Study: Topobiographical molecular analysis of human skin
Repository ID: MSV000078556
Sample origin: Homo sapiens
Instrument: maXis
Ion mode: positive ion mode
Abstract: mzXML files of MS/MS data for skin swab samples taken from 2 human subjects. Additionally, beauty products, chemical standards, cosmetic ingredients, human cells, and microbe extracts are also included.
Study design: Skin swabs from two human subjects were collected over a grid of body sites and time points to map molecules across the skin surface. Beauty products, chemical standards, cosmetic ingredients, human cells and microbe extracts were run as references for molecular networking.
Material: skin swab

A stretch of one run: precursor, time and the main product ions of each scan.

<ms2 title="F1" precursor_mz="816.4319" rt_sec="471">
<ms2>
<pt moz="577.2994" intensity="100"/>
<pt moz="578.3016" intensity="40"/>
<pt moz="177.0892" intensity="36"/>
<pt moz="799.4371" intensity="33"/>
<pt moz="617.2889" intensity="31"/>
<pt moz="800.4449" intensity="22"/>
<pt moz="105.0316" intensity="19"/>
<pt moz="471.2662" intensity="18"/>
<pt moz="599.2820" intensity="17"/>
<pt moz="201.1107" intensity="16"/>
<pt moz="255.1576" intensity="13"/>
<pt moz="137.0350" intensity="13"/>
<pt moz="365.1371" intensity="13"/>
<pt moz="123.0407" intensity="9"/>
<pt moz="111.0432" intensity="9"/>
<pt moz="472.2734" intensity="8"/>
<pt moz="117.0881" intensity="8"/>
<pt moz="133.0837" intensity="8"/>
</ms2>
</ms2>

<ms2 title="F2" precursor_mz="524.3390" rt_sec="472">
<ms2>
<pt moz="521.2121" intensity="100"/>
<pt moz="339.2855" intensity="95"/>
<pt moz="522.2184" intensity="72"/>
<pt moz="283.1701" intensity="66"/>
<pt moz="124.1134" intensity="52"/>
<pt moz="521.3744" intensity="50"/>
<pt moz="227.1251" intensity="47"/>
<pt moz="509.3820" intensity="47"/>
<pt moz="97.0991" intensity="43"/>
<pt moz="133.0876" intensity="43"/>
<pt moz="243.0944" intensity="43"/>
<pt moz="211.0895" intensity="41"/>
<pt moz="227.0567" intensity="41"/>
<pt moz="273.2176" intensity="41"/>
<pt moz="359.2595" intensity="41"/>
<pt moz="508.4269" intensity="41"/>
<pt moz="127.0319" intensity="38"/>
<pt moz="191.0953" intensity="38"/>
</ms2>
</ms2>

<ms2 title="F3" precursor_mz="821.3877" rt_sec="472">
<ms2>
<pt moz="599.2808" intensity="100"/>
<pt moz="617.2930" intensity="93"/>
<pt moz="177.0882" intensity="62"/>
<pt moz="600.2808" intensity="42"/>
<pt moz="579.3027" intensity="25"/>
<pt moz="618.2924" intensity="25"/>
<pt moz="105.0321" intensity="22"/>
<pt moz="578.3010" intensity="20"/>
<pt moz="365.1324" intensity="20"/>
<pt moz="129.0528" intensity="16"/>
<pt moz="305.0767" intensity="14"/>
<pt moz="111.0425" intensity="14"/>
<pt moz="255.1552" intensity="14"/>
<pt moz="183.0975" intensity="13"/>
<pt moz="577.2965" intensity="12"/>
<pt moz="601.2874" intensity="11"/>
<pt moz="681.2675" intensity="11"/>
<pt moz="377.1932" intensity="10"/>
</ms2>
</ms2>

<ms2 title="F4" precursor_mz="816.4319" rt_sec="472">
<ms2>
<pt moz="577.2988" intensity="100"/>
<pt moz="177.0898" intensity="57"/>
<pt moz="578.3026" intensity="39"/>
<pt moz="799.4368" intensity="39"/>
<pt moz="377.1955" intensity="23"/>
<pt moz="123.0410" intensity="22"/>
<pt moz="105.0320" intensity="21"/>
<pt moz="617.2888" intensity="20"/>
<pt moz="605.3422" intensity="20"/>
<pt moz="800.4396" intensity="19"/>
<pt moz="201.1101" intensity="17"/>
<pt moz="471.2692" intensity="17"/>
<pt moz="599.2779" intensity="16"/>
<pt moz="129.0533" intensity="12"/>
<pt moz="183.0988" intensity="10"/>
<pt moz="579.3029" intensity="10"/>
<pt moz="477.2426" intensity="9"/>
<pt moz="111.0450" intensity="7"/>
</ms2>
</ms2>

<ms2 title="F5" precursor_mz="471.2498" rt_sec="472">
<ms2>
<pt moz="455.3689" intensity="100"/>
<pt moz="313.2709" intensity="47"/>
<pt moz="239.2328" intensity="31"/>
<pt moz="456.3704" intensity="26"/>
<pt moz="217.1433" intensity="26"/>
<pt moz="172.1114" intensity="8"/>
<pt moz="295.2247" intensity="8"/>
<pt moz="107.0829" intensity="8"/>
<pt moz="126.0914" intensity="8"/>
<pt moz="222.9799" intensity="8"/>
<pt moz="125.0920" intensity="7"/>
<pt moz="251.0537" intensity="7"/>
<pt moz="171.1034" intensity="7"/>
<pt moz="182.1950" intensity="7"/>
<pt moz="258.0447" intensity="7"/>
<pt moz="319.1914" intensity="7"/>
<pt moz="109.0641" intensity="7"/>
<pt moz="173.1275" intensity="7"/>
</ms2>
</ms2>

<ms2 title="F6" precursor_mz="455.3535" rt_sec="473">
<ms2>
<pt moz="141.1117" intensity="100"/>
<pt moz="439.2034" intensity="96"/>
<pt moz="175.0155" intensity="86"/>
<pt moz="143.1033" intensity="78"/>
<pt moz="199.1309" intensity="78"/>
<pt moz="323.2549" intensity="78"/>
<pt moz="239.2334" intensity="73"/>
<pt moz="161.1290" intensity="61"/>
<pt moz="313.2660" intensity="59"/>
<pt moz="453.3446" intensity="57"/>
<pt moz="95.0840" intensity="55"/>
<pt moz="327.0825" intensity="55"/>
<pt moz="371.2520" intensity="53"/>
<pt moz="217.1375" intensity="51"/>
<pt moz="435.2676" intensity="51"/>
<pt moz="173.1490" intensity="49"/>
<pt moz="275.2556" intensity="47"/>
<pt moz="282.2261" intensity="47"/>
</ms2>
</ms2>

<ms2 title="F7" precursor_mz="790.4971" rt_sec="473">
<ms2>
<pt moz="773.5013" intensity="100"/>
<pt moz="215.1255" intensity="83"/>
<pt moz="111.0426" intensity="69"/>
<pt moz="129.0547" intensity="65"/>
<pt moz="774.5068" intensity="65"/>
<pt moz="449.3198" intensity="54"/>
<pt moz="101.0587" intensity="53"/>
<pt moz="755.4910" intensity="52"/>
<pt moz="415.2294" intensity="50"/>
<pt moz="541.3768" intensity="39"/>
<pt moz="629.3562" intensity="38"/>
<pt moz="775.5014" intensity="37"/>
<pt moz="455.2296" intensity="35"/>
<pt moz="117.0917" intensity="34"/>
<pt moz="337.1028" intensity="31"/>
<pt moz="687.4230" intensity="30"/>
<pt moz="450.3287" intensity="29"/>
<pt moz="327.2479" intensity="26"/>
</ms2>
</ms2>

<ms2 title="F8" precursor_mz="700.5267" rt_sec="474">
<ms2>
<pt moz="337.1000" intensity="100"/>
<pt moz="683.5284" intensity="27"/>
<pt moz="133.0824" intensity="15"/>
<pt moz="177.1063" intensity="11"/>
<pt moz="163.0707" intensity="11"/>
<pt moz="168.1062" intensity="9"/>
<pt moz="338.1094" intensity="9"/>
<pt moz="280.1558" intensity="8"/>
<pt moz="591.3885" intensity="8"/>
<pt moz="257.1609" intensity="7"/>
<pt moz="383.2330" intensity="7"/>
<pt moz="343.1535" intensity="7"/>
<pt moz="681.4626" intensity="7"/>
<pt moz="105.0336" intensity="7"/>
<pt moz="210.1135" intensity="7"/>
<pt moz="339.1069" intensity="7"/>
<pt moz="647.0165" intensity="7"/>
<pt moz="143.0852" intensity="6"/>
</ms2>
</ms2>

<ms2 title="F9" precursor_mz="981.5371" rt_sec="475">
<ms2>
<pt moz="337.0964" intensity="100"/>
<pt moz="144.0763" intensity="95"/>
<pt moz="977.5854" intensity="87"/>
<pt moz="115.0768" intensity="82"/>
<pt moz="309.1765" intensity="76"/>
<pt moz="530.8919" intensity="74"/>
<pt moz="979.6222" intensity="74"/>
<pt moz="320.1761" intensity="71"/>
<pt moz="345.1084" intensity="71"/>
<pt moz="640.3583" intensity="71"/>
<pt moz="641.3010" intensity="68"/>
<pt moz="896.5043" intensity="68"/>
<pt moz="909.5233" intensity="68"/>
<pt moz="133.1014" intensity="66"/>
<pt moz="213.0438" intensity="66"/>
<pt moz="295.6861" intensity="66"/>
<pt moz="423.2196" intensity="66"/>
<pt moz="503.3918" intensity="66"/>
</ms2>
</ms2>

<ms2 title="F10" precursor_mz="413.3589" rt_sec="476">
<ms2>
<pt moz="411.3600" intensity="100"/>
<pt moz="395.3669" intensity="52"/>
<pt moz="177.0857" intensity="20"/>
<pt moz="396.3658" intensity="18"/>
<pt moz="91.0533" intensity="17"/>
<pt moz="132.0906" intensity="17"/>
<pt moz="145.1004" intensity="17"/>
<pt moz="105.0677" intensity="17"/>
<pt moz="255.2071" intensity="17"/>
<pt moz="283.2458" intensity="16"/>
<pt moz="173.1361" intensity="13"/>
<pt moz="159.1187" intensity="13"/>
<pt moz="187.1537" intensity="12"/>
<pt moz="93.0681" intensity="12"/>
<pt moz="397.3647" intensity="12"/>
<pt moz="105.0326" intensity="12"/>
<pt moz="259.2054" intensity="12"/>
<pt moz="284.2438" intensity="11"/>
</ms2>
</ms2>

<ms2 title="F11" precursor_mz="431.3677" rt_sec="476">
<ms2>
<pt moz="413.3749" intensity="100"/>
<pt moz="395.3673" intensity="31"/>
<pt moz="414.3724" intensity="26"/>
<pt moz="255.2102" intensity="16"/>
<pt moz="177.1307" intensity="10"/>
<pt moz="133.0956" intensity="9"/>
<pt moz="135.0027" intensity="9"/>
<pt moz="153.0339" intensity="9"/>
<pt moz="97.9670" intensity="9"/>
<pt moz="121.0603" intensity="9"/>
<pt moz="169.1017" intensity="9"/>
<pt moz="275.2788" intensity="9"/>
<pt moz="241.1949" intensity="9"/>
<pt moz="372.2286" intensity="9"/>
<pt moz="161.1341" intensity="8"/>
<pt moz="265.2160" intensity="8"/>
<pt moz="332.2990" intensity="8"/>
<pt moz="403.3916" intensity="8"/>
</ms2>
</ms2>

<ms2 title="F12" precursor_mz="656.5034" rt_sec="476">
<ms2>
<pt moz="639.5021" intensity="100"/>
<pt moz="177.0896" intensity="50"/>
<pt moz="133.0856" intensity="46"/>
<pt moz="117.0882" intensity="42"/>
<pt moz="313.1572" intensity="41"/>
<pt moz="109.0994" intensity="37"/>
<pt moz="337.0944" intensity="35"/>
<pt moz="338.1057" intensity="31"/>
<pt moz="339.1035" intensity="30"/>
<pt moz="640.5120" intensity="30"/>
<pt moz="654.4777" intensity="30"/>
<pt moz="175.1307" intensity="28"/>
<pt moz="239.1522" intensity="28"/>
<pt moz="417.2733" intensity="27"/>
<pt moz="298.7332" intensity="26"/>
<pt moz="306.1809" intensity="26"/>
<pt moz="313.3091" intensity="26"/>
<pt moz="358.2693" intensity="26"/>
</ms2>
</ms2>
